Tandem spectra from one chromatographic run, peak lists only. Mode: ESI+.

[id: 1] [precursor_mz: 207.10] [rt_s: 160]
mass;INTENSITY
176.083;100
151.075;54
179.070;43
207.101;26
192.041;23
184.969;10
161.059;9
177.088;9
148.052;9
191.033;8
192.078;8
163.075;8
175.075;7
136.052;6
163.039;5
149.096;5
147.080;5
177.054;4

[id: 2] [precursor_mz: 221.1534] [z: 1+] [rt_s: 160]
mass;INTENSITY
93.070;100
119.085;31
79.055;28
161.132;26
121.101;25
91.055;25
107.086;25
67.055;21
95.086;20
185.132;20
81.070;19
221.152;15
133.101;12
203.143;11
175.148;9
105.070;9
123.080;8
69.070;7

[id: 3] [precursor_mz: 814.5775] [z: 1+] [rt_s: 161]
mass;INTENSITY
814.577;100
63.950;20
581.856;1
119.035;1

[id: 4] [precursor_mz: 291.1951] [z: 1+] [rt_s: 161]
mass;INTENSITY
291.195;100
81.070;76
135.081;71
149.096;68
145.101;65
109.065;65
105.070;58
93.070;56
119.086;54
95.086;45
79.055;44
107.086;42
57.034;42
147.081;41
67.055;40
55.055;37
131.086;37
273.185;34

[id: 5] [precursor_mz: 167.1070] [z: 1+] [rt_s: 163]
mass;INTENSITY
107.086;100
149.096;55
167.107;30
121.102;29
109.065;29
157.011;18
93.070;15
81.070;12
142.967;11
84.960;10
79.055;10
115.964;10
117.960;8
131.086;8
105.070;8
149.023;7
134.920;7
97.065;6

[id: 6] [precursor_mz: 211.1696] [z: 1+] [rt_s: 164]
mass;INTENSITY
107.086;100
81.034;93
71.050;72
105.070;66
99.044;63
95.050;56
81.070;56
64.093;51
83.050;48
91.055;44
83.086;43
93.070;42
135.117;38
119.086;37
69.070;35
79.055;34
64.097;33
133.101;32

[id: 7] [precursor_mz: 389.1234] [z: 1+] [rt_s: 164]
mass;INTENSITY
165.055;100
178.062;79
177.055;61
137.060;38
147.044;34
193.049;32
133.028;31
146.036;24
153.054;22
163.039;22
161.023;16
149.060;15
166.062;13
114.092;11
339.086;8
63.888;8
161.059;8
281.080;8

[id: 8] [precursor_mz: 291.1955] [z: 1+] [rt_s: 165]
mass;INTENSITY
291.195;100
149.096;78
81.070;76
67.055;56
109.065;54
135.080;51
119.086;51
107.086;51
93.070;42
131.086;41
79.055;39
105.070;39
147.080;38
273.184;37
145.101;35
123.081;35
95.086;30
161.096;29

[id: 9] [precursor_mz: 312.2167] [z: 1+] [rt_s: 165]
mass;INTENSITY
114.092;100
81.070;36
107.086;33
93.070;33
69.071;21
125.096;21
109.065;20
171.118;19
109.102;19
64.908;15

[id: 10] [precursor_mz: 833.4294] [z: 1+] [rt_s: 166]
mass;INTENSITY
627.386;100
185.042;59
789.432;29
628.388;23
513.016;6
383.216;5
760.251;5
238.935;5
58.992;5
203.053;5
98.052;4

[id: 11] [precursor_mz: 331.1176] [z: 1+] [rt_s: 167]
mass;INTENSITY
253.086;100
225.091;72
161.060;47
137.060;39
221.059;27
193.065;18
254.092;18
241.085;17
149.060;16
285.112;14
210.067;12
213.091;7
284.105;7
109.065;7
222.068;6
181.065;6
114.092;6
162.066;6

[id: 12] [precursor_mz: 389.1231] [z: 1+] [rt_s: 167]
mass;INTENSITY
165.054;100
178.062;74
177.055;51
137.060;36
193.049;31
147.044;29
133.028;27
146.036;22
153.055;19
163.039;18
161.023;15
166.062;14
149.059;14
114.091;9
339.086;8
161.060;8
195.065;7
281.081;7

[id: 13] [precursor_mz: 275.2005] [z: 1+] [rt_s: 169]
mass;INTENSITY
275.200;100
147.117;92
133.101;89
119.086;70
105.070;68
91.054;34
149.096;32
93.070;31
95.086;30
215.143;28
69.070;24
81.070;24
131.085;23
107.086;22
159.116;22
145.101;21
229.158;21
99.044;20

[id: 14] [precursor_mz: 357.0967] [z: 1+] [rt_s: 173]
mass;INTENSITY
161.059;100
179.034;38
162.067;21
339.086;13
147.044;11
146.036;11
149.023;8
133.065;7
327.086;5
64.086;5
148.051;5
177.018;4
105.070;4
131.049;4
119.049;4
137.060;3
324.061;3
130.041;2

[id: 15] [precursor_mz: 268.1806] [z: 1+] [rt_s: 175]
mass;INTENSITY
74.097;100
195.092;48
268.181;13
175.123;13
196.095;2

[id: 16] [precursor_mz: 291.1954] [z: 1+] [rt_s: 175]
mass;INTENSITY
291.195;100
81.070;59
135.080;52
109.065;48
149.096;45
119.086;41
131.086;38
145.101;36
107.086;33
93.070;33
273.184;31
105.070;29
67.055;28
95.086;27
79.055;26
121.101;26
121.065;26
57.034;26

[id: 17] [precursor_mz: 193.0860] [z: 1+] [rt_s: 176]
mass;INTENSITY
55.019;100
161.060;48
175.075;43
193.086;37
133.065;23
162.067;19
160.052;14
137.060;13
150.067;9
105.070;8
165.091;6
132.057;5
103.054;5
178.062;5
64.056;4
149.060;4
165.054;3
151.076;3

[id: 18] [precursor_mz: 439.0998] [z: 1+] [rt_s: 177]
mass;INTENSITY
114.091;100
373.040;17
77.083;16
314.341;16
357.149;14
425.113;14

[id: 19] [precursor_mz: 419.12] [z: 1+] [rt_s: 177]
mass;INTENSITY
207.029;100
179.034;93
208.032;88
180.037;66
161.060;26
162.063;21
192.077;18
193.082;17
209.032;16
205.047;13
167.070;13
133.065;10
181.038;10
168.073;8
151.039;7
191.070;7
178.060;7
105.070;6

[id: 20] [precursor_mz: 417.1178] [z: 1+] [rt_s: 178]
mass;INTENSITY
207.029;100
179.034;72
161.060;26
192.078;19
167.070;10
133.065;8
191.070;6
163.039;5
208.032;5
177.055;5
193.086;4
105.070;4
178.062;4
180.078;4
149.060;3
151.039;3
180.037;3
193.049;3

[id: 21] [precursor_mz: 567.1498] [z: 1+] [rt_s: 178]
mass;INTENSITY
147.044;100
177.054;82
178.062;70
219.029;63
179.034;53
153.055;41
165.054;32
168.078;31
193.050;31
177.018;31
353.065;30
114.091;27
163.039;25
189.018;20
133.029;20
176.046;20
179.070;18
161.059;16

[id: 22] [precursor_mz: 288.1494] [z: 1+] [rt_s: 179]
mass;INTENSITY
195.091;100
288.149;63
94.065;10
196.095;6

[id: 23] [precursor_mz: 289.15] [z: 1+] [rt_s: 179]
mass;INTENSITY
195.092;100
289.153;21
196.095;20
94.065;11
92.050;3

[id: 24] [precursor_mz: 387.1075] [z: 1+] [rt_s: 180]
mass;INTENSITY
179.034;100
207.029;90
191.070;87
177.054;36
176.047;33
192.078;31
163.075;28
131.049;26
369.096;15
178.062;13
64.090;12
162.067;11
161.060;8
137.060;7
167.070;7
180.079;7
114.092;7
149.023;6

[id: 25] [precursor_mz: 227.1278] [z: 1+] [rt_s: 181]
mass;INTENSITY
135.117;100
163.111;89
95.086;56
145.101;48
93.070;32
107.086;29
227.126;28
81.070;27
119.086;22
121.101;21
83.086;21
79.055;18
109.101;17
67.055;16
107.049;10
181.122;10
167.070;10
99.044;8

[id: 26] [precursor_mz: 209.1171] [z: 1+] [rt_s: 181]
mass;INTENSITY
95.086;100
93.070;95
135.117;77
107.086;75
79.055;64
145.101;57
163.112;50
81.070;48
67.055;33
55.055;27
83.086;26
121.101;26
107.049;25
117.070;25
69.070;23
119.086;23
203.938;23
121.065;18

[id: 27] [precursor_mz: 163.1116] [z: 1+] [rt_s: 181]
mass;INTENSITY
163.111;100
145.101;71
93.070;58
107.086;49
135.117;40
79.055;38
117.070;31
84.960;29
105.070;24
119.086;21
107.049;20
81.070;20
95.086;18
121.065;18
55.019;16
67.055;16
91.055;14
121.101;13

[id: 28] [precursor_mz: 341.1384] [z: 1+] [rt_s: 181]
mass;INTENSITY
137.060;100
291.101;77
271.096;44
187.075;36
263.106;35
270.088;32
239.070;31
189.091;22
175.075;22
283.096;20
211.076;16
217.085;16
279.102;15
308.104;15
276.078;15
114.091;14
248.083;14
323.127;13

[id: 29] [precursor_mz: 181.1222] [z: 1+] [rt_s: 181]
mass;INTENSITY
163.112;100
95.086;94
93.070;85
135.117;83
107.086;59
79.055;51
145.101;49
121.101;47
81.070;37
67.055;33
181.122;33
55.055;32
69.070;23
121.065;22
107.049;18
83.086;17
95.049;16
119.086;16

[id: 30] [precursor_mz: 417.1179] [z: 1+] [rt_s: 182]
mass;INTENSITY
207.029;100
179.034;77
161.059;26
167.070;22
192.078;19
114.092;8
181.049;7
133.065;7
191.070;7
160.052;6
131.049;6
208.033;4
178.062;4
193.086;3
180.077;3
151.039;3
177.054;3
149.059;3

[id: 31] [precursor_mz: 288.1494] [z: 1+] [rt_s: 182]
mass;INTENSITY
195.092;100
288.149;64
94.065;8
196.095;5
159.080;5
201.091;2

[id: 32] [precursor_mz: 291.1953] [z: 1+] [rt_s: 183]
mass;INTENSITY
135.080;100
291.195;89
81.070;69
149.096;68
119.086;49
147.080;46
107.086;44
121.065;43
93.070;40
131.085;39
109.065;39
95.086;39
273.184;38
67.055;38
145.102;35
79.054;34
105.070;33
123.080;33

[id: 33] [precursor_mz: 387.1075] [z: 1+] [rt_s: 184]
mass;INTENSITY
179.034;100
387.107;74
180.078;67
357.096;47
191.070;45
177.054;41
177.018;30
189.018;28
369.096;22
163.039;22
179.070;22
163.075;20
178.062;20
192.078;18
149.060;18
165.054;18
167.070;17
325.070;15

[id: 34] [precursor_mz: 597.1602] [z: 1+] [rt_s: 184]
mass;INTENSITY
207.028;100
179.034;68
249.039;54
177.054;51
147.044;40
178.062;27
163.039;26
153.054;25
219.028;23
64.054;21
149.060;20
167.070;20
208.032;19
193.049;16
165.054;16
168.078;16
179.069;13
161.059;12

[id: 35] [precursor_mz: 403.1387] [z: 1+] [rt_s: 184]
mass;INTENSITY
192.078;100
165.054;85
137.059;39
161.060;33
160.052;25
177.054;22
132.057;21
193.050;20
180.078;20
191.070;20
167.070;19
133.028;18
131.049;14
147.044;13
161.023;13
231.065;12
353.103;9
149.059;9

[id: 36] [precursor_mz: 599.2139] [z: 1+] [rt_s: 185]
mass;INTENSITY
315.086;100
167.070;37
153.054;35
168.077;32
178.062;31
286.084;30
177.054;24
165.054;23
173.060;22
217.086;17
205.086;16
314.078;9
81.034;9
207.028;9
287.090;9
339.122;8
327.087;8
147.043;8

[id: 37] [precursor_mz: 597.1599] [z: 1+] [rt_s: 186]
mass;INTENSITY
207.029;100
177.055;83
179.034;66
249.039;45
153.055;42
147.044;34
163.039;32
165.054;31
178.062;30
167.070;28
149.060;24
168.078;21
219.027;12
193.049;11
161.059;11
209.044;10
181.050;10
179.071;7

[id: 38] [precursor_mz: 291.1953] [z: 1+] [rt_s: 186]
mass;INTENSITY
291.195;100
135.080;46
81.070;45
119.086;42
149.096;40
273.185;33
131.086;32
107.086;29
147.080;28
93.070;27
121.065;26
145.101;26
109.065;24
79.055;23
105.070;22
67.055;22
91.055;21
137.060;21

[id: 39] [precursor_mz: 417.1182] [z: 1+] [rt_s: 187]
mass;INTENSITY
207.029;100
179.034;65
167.070;22
161.059;20
133.065;16
192.078;12
177.054;9
191.070;9
163.039;8
209.044;7
193.085;7
181.049;7
178.063;6
208.033;6
180.078;5
151.039;4
149.060;4
190.026;4

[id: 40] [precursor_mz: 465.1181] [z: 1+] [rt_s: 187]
mass;INTENSITY
432.084;100
447.106;70
435.107;57
433.087;19
114.091;12
448.110;11
311.054;5
420.080;5
436.111;5
153.018;4
137.061;4
156.042;3
255.969;3
104.977;2
81.025;2

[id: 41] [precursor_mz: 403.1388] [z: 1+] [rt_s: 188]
mass;INTENSITY
192.078;100
165.054;85
161.059;43
137.059;40
191.070;26
160.052;25
132.057;25
133.028;25
193.049;24
177.055;23
180.078;21
167.070;20
131.049;16
353.102;15
161.024;14
147.044;14
149.059;14
179.070;10

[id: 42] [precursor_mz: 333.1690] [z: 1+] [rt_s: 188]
mass;INTENSITY
297.148;100
269.153;93
315.159;89
243.137;30
215.106;25
287.164;24
219.101;23
229.122;23
245.153;19
257.153;18
239.143;17
173.096;17
255.068;16
333.167;15
231.101;14
191.107;14
225.127;14
255.137;13

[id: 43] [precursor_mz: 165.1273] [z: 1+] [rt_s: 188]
mass;INTENSITY
165.127;100
147.117;85
121.101;40
105.070;37
81.070;35
119.086;32
115.964;32
142.967;24
107.086;21
93.070;17
91.054;16
95.086;13
123.080;13
109.065;12
67.055;10
79.055;10
116.972;10
123.117;7

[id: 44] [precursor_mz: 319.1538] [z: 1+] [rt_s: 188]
mass;INTENSITY
205.086;100
217.086;83
301.143;66
259.132;51
209.096;50
273.148;44
241.122;39
215.106;34
229.122;34
283.133;30
189.091;28
231.137;23
255.138;23
257.117;18
223.111;15
231.102;14
177.091;13
203.070;12

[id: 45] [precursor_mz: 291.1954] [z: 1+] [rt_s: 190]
mass;INTENSITY
291.195;100
135.080;61
93.070;54
149.096;51
81.070;51
273.185;48
107.086;46
119.086;43
105.070;41
131.085;37
67.055;37
121.065;36
145.101;34
147.080;33
95.085;33
109.065;28
55.055;26
79.055;26

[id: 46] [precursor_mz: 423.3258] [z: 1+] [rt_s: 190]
mass;INTENSITY
377.320;100
95.086;79
107.086;49
189.164;48
281.226;48
121.101;44
135.117;43
201.164;42
119.086;41
187.148;40
423.325;39
163.148;37
81.070;35
109.101;34
239.179;31
173.132;29
137.133;29
149.132;29

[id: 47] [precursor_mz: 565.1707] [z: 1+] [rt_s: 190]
mass;INTENSITY
147.044;100
295.060;90
178.062;54
310.083;46
251.070;29
279.065;24
281.081;21
177.055;20
323.092;19
296.067;17
168.078;17
311.090;13
219.065;12
293.080;12
161.060;11
280.071;11
263.069;10
153.054;10

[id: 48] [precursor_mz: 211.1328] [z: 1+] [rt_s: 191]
mass;INTENSITY
81.070;100
147.117;88
119.086;63
105.070;51
91.055;49
123.117;44
157.101;43
67.055;37
121.102;34
133.101;27
175.112;26
81.034;24
83.050;23
97.065;23
95.050;23
69.070;22
109.065;21
79.055;21

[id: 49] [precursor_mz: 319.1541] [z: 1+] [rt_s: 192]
mass;INTENSITY
205.086;100
217.086;87
301.143;63
209.096;57
273.148;51
259.133;45
241.123;37
231.137;33
283.132;32
64.922;31
215.107;25
255.137;24
229.123;23
189.091;23
257.117;11
203.070;11
177.090;10
223.111;9

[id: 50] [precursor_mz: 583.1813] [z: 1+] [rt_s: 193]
mass;INTENSITY
147.044;100
177.054;28
165.054;23
153.054;22
178.062;13
65.897;12
65.894;12
179.070;11
167.070;11
161.059;11
193.050;10
281.080;8
137.059;8
295.061;7
114.091;6
91.884;6
219.064;6
136.052;6

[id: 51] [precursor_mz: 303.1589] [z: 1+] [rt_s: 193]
mass;INTENSITY
303.159;100
151.039;55
145.065;17
109.101;12
137.096;11
151.112;10
201.091;9
217.085;5
179.106;5
191.070;5
177.091;4
285.148;4
97.065;3
243.101;3
229.122;3
137.059;3
257.154;2
205.086;2

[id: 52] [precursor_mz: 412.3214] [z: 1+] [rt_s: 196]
mass;INTENSITY
412.321;100
394.311;29
204.138;23
376.299;9
114.092;7
390.003;3
135.117;3
269.226;3
313.015;2
120.081;2
119.086;2
272.200;2
377.306;1

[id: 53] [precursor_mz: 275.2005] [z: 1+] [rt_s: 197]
mass;INTENSITY
147.117;100
275.200;97
133.101;95
105.070;79
119.086;66
91.054;40
81.070;38
145.101;35
131.085;33
107.086;33
93.070;27
67.055;25
95.086;24
159.116;24
109.101;23
79.055;23
257.189;20
121.101;19

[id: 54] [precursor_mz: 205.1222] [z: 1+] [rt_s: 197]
mass;INTENSITY
109.065;100
69.034;18
205.122;11
145.101;9
163.111;9
95.049;9
187.111;7
109.028;6
159.117;6
123.081;6
95.086;5
147.081;5
110.068;4
119.085;4
105.070;4
107.086;3
121.101;3
121.065;3

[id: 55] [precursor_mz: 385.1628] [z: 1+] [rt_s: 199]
mass;INTENSITY
215.031;100
194.127;13
114.091;11
214.023;11
193.120;9
174.990;8
385.161;8
126.065;8
189.005;7
216.035;3
125.057;3
199.026;3
185.011;3
81.070;3
203.022;3
143.000;3
183.031;3
135.078;3

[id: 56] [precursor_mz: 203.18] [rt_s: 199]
mass;INTENSITY
203.179;100
147.117;84
95.086;52
105.070;52
133.101;49
119.086;48
109.101;44
161.132;38
81.070;24
107.086;22
84.960;22
121.101;22
69.070;17
93.070;14
145.100;13
175.148;7
123.117;7
159.116;6

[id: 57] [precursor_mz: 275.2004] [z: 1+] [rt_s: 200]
mass;INTENSITY
133.101;100
275.200;90
105.070;78
119.086;71
147.117;70
91.055;42
81.070;39
107.086;36
145.101;33
93.070;32
95.086;29
67.055;29
131.086;29
159.117;25
79.055;24
149.096;22
69.070;22
121.101;21

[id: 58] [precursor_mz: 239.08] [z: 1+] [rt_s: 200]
mass;INTENSITY
208.032;100
239.081;97
177.050;84
192.037;59
223.055;59
205.045;59
209.034;22
176.047;21
222.049;20
207.029;19
191.034;17
224.057;14
206.047;13
179.066;13
194.053;11
178.051;11
193.038;10
204.042;8

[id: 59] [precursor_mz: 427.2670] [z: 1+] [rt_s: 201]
mass;INTENSITY
427.267;100
114.092;3
121.029;2
333.077;1
107.086;1
105.070;1
229.821;1
195.069;1
52.997;1
55.071;1

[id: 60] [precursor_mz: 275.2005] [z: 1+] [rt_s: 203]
mass;INTENSITY
133.101;100
105.070;95
119.086;86
275.200;78
147.117;78
107.086;55
81.070;50
91.055;49
67.055;43
93.070;42
95.086;42
145.101;35
131.085;29
121.101;29
79.055;28
159.117;27
69.071;27
55.055;25

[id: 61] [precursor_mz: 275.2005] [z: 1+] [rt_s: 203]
mass;INTENSITY
275.200;100
133.101;89
147.117;72
105.070;71
119.086;67
81.070;43
91.055;42
107.086;38
93.070;34
95.086;33
145.101;30
131.086;28
67.055;26
159.117;24
121.101;23
79.055;23
149.096;23
69.070;22

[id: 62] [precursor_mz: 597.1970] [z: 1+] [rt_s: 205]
mass;INTENSITY
161.059;100
167.070;27
133.065;23
182.094;21
177.054;20
192.078;18
149.060;16
205.050;14
105.070;14
193.085;7
191.069;7
165.055;6
163.039;6
153.054;6
147.044;6
193.049;6
181.087;5
209.081;5

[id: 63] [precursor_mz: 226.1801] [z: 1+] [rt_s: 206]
mass;INTENSITY
180.174;100
83.086;63
81.070;58
95.086;53
163.148;47
107.086;45
97.101;43
121.101;33
226.180;30
69.070;29
93.070;25
67.055;23
55.055;20
111.081;18
57.071;18
97.065;17
100.076;17
124.112;16

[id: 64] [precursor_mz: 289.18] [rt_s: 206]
mass;INTENSITY
289.179;100
135.044;64
185.096;33
159.080;29
161.096;26
81.070;24
98.984;23
99.044;22
195.091;21
119.086;14
147.080;13
253.158;13
135.080;12
143.086;12
64.997;11
121.101;11
79.055;10
271.169;10

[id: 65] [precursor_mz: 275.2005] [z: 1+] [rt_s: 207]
mass;INTENSITY
133.101;100
275.200;99
147.117;87
119.086;85
105.070;73
81.070;61
91.055;54
95.086;48
107.086;45
145.101;38
131.085;37
159.117;34
93.070;33
67.055;27
55.055;26
121.101;25
83.086;25
79.055;23

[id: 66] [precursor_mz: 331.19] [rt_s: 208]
mass;INTENSITY
331.185;100
285.853;15
95.086;11
121.102;9
126.974;8
109.101;7
81.070;6
74.002;6
68.911;6
55.055;6
61.076;6
76.008;5

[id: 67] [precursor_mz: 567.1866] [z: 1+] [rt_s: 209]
mass;INTENSITY
131.049;100
165.054;14
137.059;12
114.091;10
162.068;9
189.056;7
193.049;7
437.717;7
316.211;7
159.111;7
471.152;7
175.935;7
177.054;7
199.245;7
299.965;7
81.884;6

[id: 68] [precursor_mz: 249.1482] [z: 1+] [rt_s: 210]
mass;INTENSITY
95.050;100
137.059;57
249.147;40
93.070;35
81.070;35
145.101;33
203.143;32
107.049;29
107.086;29
119.086;28
79.055;27
189.127;27
163.111;24
67.055;23
105.070;22
123.044;22
109.065;22
226.955;21

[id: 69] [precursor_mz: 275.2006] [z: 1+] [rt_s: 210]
mass;INTENSITY
275.200;100
133.101;99
147.117;80
105.070;77
119.086;71
95.086;42
81.070;39
91.055;36
93.070;33
107.086;32
145.101;28
159.116;25
69.070;24
121.101;23
161.132;22
67.055;20
109.065;20
123.080;20

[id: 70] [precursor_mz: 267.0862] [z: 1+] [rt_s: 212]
mass;INTENSITY
237.039;100
267.086;95
252.062;40
219.028;31
223.060;18
206.057;14
221.044;13
216.041;7
238.042;7
188.046;6
64.940;6
205.049;5
251.056;5
222.017;5
191.034;5
64.936;3
253.065;2
81.070;2

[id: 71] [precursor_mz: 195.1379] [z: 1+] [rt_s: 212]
mass;INTENSITY
81.070;100
135.117;65
93.070;65
67.055;47
133.101;44
95.086;41
91.055;33
79.055;32
107.086;29
159.117;26
149.132;26
195.137;26
177.127;20
81.034;18
117.070;18
97.065;16
131.085;15
69.070;15

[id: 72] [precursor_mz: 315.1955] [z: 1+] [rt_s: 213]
mass;INTENSITY
297.184;100
171.117;41
209.132;32
251.180;28
185.133;19
211.148;18
197.132;15
95.086;15
195.117;14
255.174;14
279.175;14
107.086;13
227.179;13
157.101;13
269.189;13
298.189;12
239.142;12
213.090;12

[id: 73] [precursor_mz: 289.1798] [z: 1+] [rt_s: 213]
mass;INTENSITY
137.060;100
165.127;85
203.107;84
163.075;38
289.179;30
121.065;15
131.086;15
271.170;14
121.101;13
147.080;13
81.070;12
123.117;11
95.086;11
271.097;7
119.086;7
99.044;7
93.070;6
109.101;6

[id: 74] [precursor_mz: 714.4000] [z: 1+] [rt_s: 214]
mass;INTENSITY
267.068;100
245.047;78
349.146;66
285.078;35
367.157;30
266.059;12
257.084;10
271.063;8
275.056;7
350.150;6
284.072;6
227.036;6
268.071;6
259.062;5
273.042;5
229.053;5
332.143;5
348.145;4

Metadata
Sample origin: Euphorbiaceae
Acquired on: Q-Exactive Plus
Preparation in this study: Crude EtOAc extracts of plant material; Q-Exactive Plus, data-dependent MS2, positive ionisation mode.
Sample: method: Q-Exactive Plus, ddMS2, positive mode; extract: ethyl acetate; setting: New Caledonia; material: plant crude extract
Project: New Caledonian Euphorbiaceae part1
Keywords: euphorbiaceae, new-caledonia
Accession: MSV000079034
